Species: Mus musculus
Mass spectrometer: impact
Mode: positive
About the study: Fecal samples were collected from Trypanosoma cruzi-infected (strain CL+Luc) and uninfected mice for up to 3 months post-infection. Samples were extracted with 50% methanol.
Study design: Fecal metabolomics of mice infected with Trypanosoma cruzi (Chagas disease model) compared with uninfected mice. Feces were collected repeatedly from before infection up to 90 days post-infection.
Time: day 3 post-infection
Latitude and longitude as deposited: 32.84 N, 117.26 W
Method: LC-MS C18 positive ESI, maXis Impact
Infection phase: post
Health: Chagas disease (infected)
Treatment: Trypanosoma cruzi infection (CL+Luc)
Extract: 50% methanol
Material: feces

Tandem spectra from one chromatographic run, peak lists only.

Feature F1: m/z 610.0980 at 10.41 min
	Masse 175.1378 Int. 51
	Masse 313.2033 Int. 43
	Masse 380.2493 Int. 45
	Masse 389.2550 Int. 90
	Masse 409.2695 Int. 64
	Masse 438.2915 Int. 69
	Masse 447.2943 Int. 99
	Masse 467.3116 Int. 45
	Masse 505.3346 Int. 100
	Masse 563.3799 Int. 69

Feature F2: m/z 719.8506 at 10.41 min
	Masse 87.0489 Int. 34
	Masse 99.0850 Int. 30
	Masse 117.0966 Int. 100
	Masse 157.1264 Int. 44
	Masse 175.1376 Int. 59
	Masse 233.1767 Int. 35
	Masse 447.2975 Int. 40
	Masse 505.3338 Int. 32
	Masse 679.4597 Int. 35
	Masse 716.8157 Int. 32

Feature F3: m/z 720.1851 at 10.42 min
	Masse 99.0854 Int. 37
	Masse 117.0953 Int. 100
	Masse 133.0897 Int. 37
	Masse 157.1263 Int. 41
	Masse 175.1362 Int. 57
	Masse 233.1785 Int. 48
	Masse 389.2540 Int. 41
	Masse 447.2931 Int. 52
	Masse 505.3330 Int. 45
	Masse 621.4183 Int. 49

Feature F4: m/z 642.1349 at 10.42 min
	Masse 117.0958 Int. 100
	Masse 157.1256 Int. 60
	Masse 175.1375 Int. 68
	Masse 433.2771 Int. 69
	Masse 447.2945 Int. 86
	Masse 491.3196 Int. 66
	Masse 505.3372 Int. 89
	Masse 621.4171 Int. 87
	Masse 638.6697 Int. 71
	Masse 640.4099 Int. 73

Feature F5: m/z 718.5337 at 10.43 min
	Masse 99.0859 Int. 52
	Masse 117.0953 Int. 100
	Masse 157.1248 Int. 50
	Masse 175.1370 Int. 83
	Masse 447.2953 Int. 57
	Masse 505.3366 Int. 50
	Masse 679.4617 Int. 46
	Masse 716.1424 Int. 57
	Masse 716.4792 Int. 80
	Masse 716.8148 Int. 49

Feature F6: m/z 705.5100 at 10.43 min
	Masse 99.0865 Int. 34
	Masse 115.0798 Int. 34
	Masse 117.0957 Int. 100
	Masse 157.1263 Int. 44
	Masse 175.1367 Int. 52
	Masse 233.1777 Int. 37
	Masse 389.2484 Int. 37
	Masse 447.2951 Int. 45
	Masse 702.1379 Int. 50
	Masse 702.4719 Int. 39

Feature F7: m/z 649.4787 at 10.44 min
	Masse 117.0957 Int. 100
	Masse 175.1369 Int. 73
	Masse 389.2491 Int. 55
	Masse 409.2680 Int. 71
	Masse 410.2594 Int. 47
	Masse 438.2856 Int. 69
	Masse 447.2959 Int. 67
	Masse 467.3087 Int. 60
	Masse 496.3302 Int. 47
	Masse 647.4261 Int. 57

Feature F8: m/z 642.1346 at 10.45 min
	Masse 117.0955 Int. 92
	Masse 389.2536 Int. 82
	Masse 433.2767 Int. 100
	Masse 438.2892 Int. 65
	Masse 447.2951 Int. 98
	Masse 491.3189 Int. 70
	Masse 505.3376 Int. 89
	Masse 563.3774 Int. 84
	Masse 607.4027 Int. 72
	Masse 621.4211 Int. 76

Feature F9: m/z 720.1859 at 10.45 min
	Masse 117.0953 Int. 100
	Masse 157.1268 Int. 65
	Masse 175.1383 Int. 67
	Masse 389.2551 Int. 37
	Masse 432.2735 Int. 33
	Masse 447.2928 Int. 41
	Masse 505.3352 Int. 50
	Masse 563.3764 Int. 40
	Masse 621.4216 Int. 43
	Masse 679.4578 Int. 44

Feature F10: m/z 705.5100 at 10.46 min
	Masse 99.0848 Int. 39
	Masse 115.0796 Int. 47
	Masse 117.0951 Int. 100
	Masse 157.1265 Int. 58
	Masse 175.1364 Int. 74
	Masse 233.1771 Int. 49
	Masse 447.2938 Int. 53
	Masse 505.3333 Int. 47
	Masse 621.4175 Int. 38
	Masse 679.4607 Int. 51

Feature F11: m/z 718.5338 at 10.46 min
	Masse 117.0957 Int. 100
	Masse 175.1374 Int. 76
	Masse 447.2950 Int. 50
	Masse 490.3144 Int. 39
	Masse 505.3397 Int. 39
	Masse 621.4197 Int. 39
	Masse 679.4642 Int. 38
	Masse 716.1495 Int. 49
	Masse 716.4811 Int. 71
	Masse 716.8129 Int. 51

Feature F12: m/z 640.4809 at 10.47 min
	Masse 117.0949 Int. 80
	Masse 175.1372 Int. 71
	Masse 375.2368 Int. 67
	Masse 389.2532 Int. 61
	Masse 433.2794 Int. 56
	Masse 447.2971 Int. 100
	Masse 460.3047 Int. 54
	Masse 491.3199 Int. 55
	Masse 505.3375 Int. 77
	Masse 621.4216 Int. 68

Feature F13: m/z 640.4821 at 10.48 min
	Masse 117.0957 Int. 72
	Masse 175.1373 Int. 73
	Masse 375.2364 Int. 52
	Masse 389.2540 Int. 68
	Masse 433.2785 Int. 66
	Masse 447.2922 Int. 100
	Masse 505.3372 Int. 87
	Masse 549.3627 Int. 58
	Masse 563.3770 Int. 61
	Masse 621.4188 Int. 63

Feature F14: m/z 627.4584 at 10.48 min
	Masse 117.0956 Int. 45
	Masse 380.2508 Int. 40
	Masse 389.2544 Int. 84
	Masse 409.2693 Int. 56
	Masse 438.2942 Int. 63
	Masse 438.7924 Int. 32
	Masse 447.2937 Int. 100
	Masse 505.3369 Int. 85
	Masse 563.3774 Int. 56
	Masse 621.4193 Int. 73

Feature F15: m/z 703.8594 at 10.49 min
	Masse 117.0964 Int. 100
	Masse 175.1368 Int. 91
	Masse 389.2527 Int. 60
	Masse 438.2885 Int. 57
	Masse 447.2920 Int. 59
	Masse 505.3355 Int. 73
	Masse 621.4191 Int. 60
	Masse 681.4426 Int. 52
	Masse 701.4715 Int. 70
	Masse 701.8047 Int. 53

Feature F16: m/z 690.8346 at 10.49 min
	Masse 117.0960 Int. 61
	Masse 175.1373 Int. 39
	Masse 233.1794 Int. 22
	Masse 447.2915 Int. 31
	Masse 505.3355 Int. 35
	Masse 679.4611 Int. 22
	Masse 688.4643 Int. 44
	Masse 688.7174 Int. 100
	Masse 688.9695 Int. 78
	Masse 689.2187 Int. 40

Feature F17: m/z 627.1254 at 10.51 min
	Masse 117.0948 Int. 62
	Masse 175.1363 Int. 44
	Masse 380.2484 Int. 42
	Masse 389.2529 Int. 81
	Masse 409.2711 Int. 47
	Masse 438.2903 Int. 57
	Masse 447.2940 Int. 100
	Masse 505.3333 Int. 75
	Masse 563.3784 Int. 87
	Masse 621.4194 Int. 80

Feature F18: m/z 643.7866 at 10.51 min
	Masse 389.2519 Int. 41
	Masse 447.2952 Int. 43
	Masse 505.3378 Int. 41
	Masse 563.3760 Int. 46
	Masse 640.9371 Int. 100
	Masse 641.1868 Int. 100
	Masse 641.4365 Int. 100
	Masse 641.6823 Int. 69
	Masse 641.9274 Int. 66
	Masse 642.1745 Int. 56

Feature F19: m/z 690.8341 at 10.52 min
	Masse 117.0954 Int. 66
	Masse 175.1374 Int. 55
	Masse 447.2925 Int. 51
	Masse 505.3339 Int. 44
	Masse 563.3763 Int. 38
	Masse 621.4201 Int. 35
	Masse 688.4657 Int. 76
	Masse 688.7160 Int. 100
	Masse 688.9650 Int. 71
	Masse 689.2125 Int. 45

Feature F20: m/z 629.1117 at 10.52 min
	Masse 117.0957 Int. 49
	Masse 313.2011 Int. 38
	Masse 389.2547 Int. 72
	Masse 409.2703 Int. 44
	Masse 438.2892 Int. 52
	Masse 447.2941 Int. 100
	Masse 467.3104 Int. 46
	Masse 505.3354 Int. 81
	Masse 563.3760 Int. 62
	Masse 621.4200 Int. 73

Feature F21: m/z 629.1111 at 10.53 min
	Masse 117.0954 Int. 59
	Masse 186.1284 Int. 39
	Masse 389.2533 Int. 84
	Masse 409.2695 Int. 47
	Masse 438.2906 Int. 64
	Masse 447.2965 Int. 100
	Masse 467.3113 Int. 52
	Masse 505.3369 Int. 79
	Masse 563.3788 Int. 54
	Masse 621.4204 Int. 77

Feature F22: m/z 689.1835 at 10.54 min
	Masse 117.0956 Int. 100
	Masse 175.1375 Int. 74
	Masse 389.2536 Int. 51
	Masse 446.2905 Int. 49
	Masse 447.2955 Int. 59
	Masse 475.3085 Int. 53
	Masse 505.3373 Int. 61
	Masse 563.3775 Int. 53
	Masse 621.4226 Int. 58
	Masse 679.4620 Int. 64

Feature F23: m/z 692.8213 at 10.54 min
	Masse 117.0957 Int. 100
	Masse 175.1376 Int. 60
	Masse 389.2526 Int. 55
	Masse 446.2877 Int. 67
	Masse 447.2934 Int. 95
	Masse 475.3104 Int. 79
	Masse 505.3385 Int. 79
	Masse 563.3755 Int. 61
	Masse 621.4194 Int. 60
	Masse 679.4628 Int. 66

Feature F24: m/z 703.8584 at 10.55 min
	Masse 117.0957 Int. 100
	Masse 175.1373 Int. 57
	Masse 233.1773 Int. 41
	Masse 447.2940 Int. 48
	Masse 505.3346 Int. 46
	Masse 563.3787 Int. 57
	Masse 621.4238 Int. 56
	Masse 679.4630 Int. 41
	Masse 701.4628 Int. 53
	Masse 701.8059 Int. 53

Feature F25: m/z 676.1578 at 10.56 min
	Masse 117.0954 Int. 87
	Masse 175.1376 Int. 74
	Masse 389.2532 Int. 69
	Masse 424.2748 Int. 63
	Masse 447.2942 Int. 80
	Masse 477.3055 Int. 69
	Masse 505.3370 Int. 82
	Masse 563.3757 Int. 66
	Masse 621.4209 Int. 100
	Masse 651.4266 Int. 65

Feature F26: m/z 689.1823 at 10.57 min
	Masse 117.0960 Int. 100
	Masse 175.1364 Int. 65
	Masse 233.1789 Int. 56
	Masse 409.2734 Int. 57
	Masse 417.2677 Int. 57
	Masse 447.2938 Int. 82
	Masse 475.3083 Int. 59
	Masse 505.3378 Int. 69
	Masse 621.4202 Int. 58
	Masse 637.4155 Int. 56

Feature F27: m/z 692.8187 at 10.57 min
	Masse 117.0966 Int. 73
	Masse 175.1364 Int. 83
	Masse 389.2531 Int. 87
	Masse 417.2662 Int. 75
	Masse 438.2914 Int. 69
	Masse 446.2904 Int. 68
	Masse 447.2974 Int. 82
	Masse 505.3363 Int. 100
	Masse 563.3787 Int. 68
	Masse 621.4171 Int. 73

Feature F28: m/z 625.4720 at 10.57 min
	Masse 117.0957 Int. 53
	Masse 380.2490 Int. 52
	Masse 389.2520 Int. 83
	Masse 409.2710 Int. 64
	Masse 438.2888 Int. 50
	Masse 447.2953 Int. 100
	Masse 467.3137 Int. 43
	Masse 505.3374 Int. 88
	Masse 563.3759 Int. 78
	Masse 621.4234 Int. 78

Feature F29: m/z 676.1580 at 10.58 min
	Masse 117.0959 Int. 100
	Masse 175.1368 Int. 66
	Masse 419.2646 Int. 51
	Masse 447.2914 Int. 71
	Masse 453.2949 Int. 57
	Masse 477.3068 Int. 50
	Masse 505.3345 Int. 55
	Masse 535.3497 Int. 51
	Masse 621.4207 Int. 71
	Masse 651.4307 Int. 58

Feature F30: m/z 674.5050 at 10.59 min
	Masse 117.0958 Int. 100
	Masse 175.1375 Int. 96
	Masse 419.2637 Int. 53
	Masse 447.2934 Int. 73
	Masse 477.3056 Int. 56
	Masse 482.3147 Int. 52
	Masse 505.3342 Int. 54
	Masse 563.3779 Int. 51
	Masse 621.4221 Int. 59
	Masse 651.4316 Int. 58
